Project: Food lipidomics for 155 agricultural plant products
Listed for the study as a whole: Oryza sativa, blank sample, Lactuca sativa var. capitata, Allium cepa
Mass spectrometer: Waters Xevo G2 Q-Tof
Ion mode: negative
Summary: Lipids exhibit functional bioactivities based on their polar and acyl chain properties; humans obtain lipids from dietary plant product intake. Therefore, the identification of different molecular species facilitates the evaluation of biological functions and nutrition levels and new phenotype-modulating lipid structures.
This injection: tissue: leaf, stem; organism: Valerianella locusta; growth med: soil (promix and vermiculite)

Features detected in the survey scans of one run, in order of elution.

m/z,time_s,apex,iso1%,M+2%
695.462,143,5.8e2,-,-
669.452,143,2.9e2,-,-
197.807,143,7.9e2,-,-
659.418,143,7.8e2,-,-
255.824,143,5.7e2,-,-
174.958,143,2.6e2,-,-
144.884,144,2.7e2,-,-
351.071,144,1.9e2,-,-
939.530,144,5.9e2,-,-
662.420,144,5.0e2,67,-
406.144,144,4.7e2,-,-
109.039,145,6.8e2,-,-
636.387,145,6.1e2,66,-
662.406,145,5.0e2,-,-
867.514,145,1.9e2,-,-
195.813,146,7.9e2,-,-
821.472,146,2.7e2,-,-
870.505,146,3.7e2,-,-
672.485,146,2.6e2,-,-
660.438,146,2.0e2,-,-
159.975,146,2.2e2,-,-
880.440,146,2.1e2,-,-
261.899,146,4.9e2,-,-
983.567,146,3.1e2,-,-
788.519,146,1.8e2,-,-
671.474,147,4.7e2,-,-
669.443,147,3.7e2,-,-
773.461,147,4.6e2,62,-
263.890,147,4.5e2,-,-
197.810,147,8.1e2,-,-
123.056,147,5.2e2,-,-
717.435,147,2.2e2,-,-
848.493,148,4.0e2,-,-
724.481,148,3.0e2,-,-
695.468,148,4.9e2,-,-
693.448,149,2.8e2,-,-
788.501,149,2.8e2,48,-
662.391,149,2.7e2,-,-
847.485,149,3.6e2,-,-
760.256,149,3.5e2,-,-
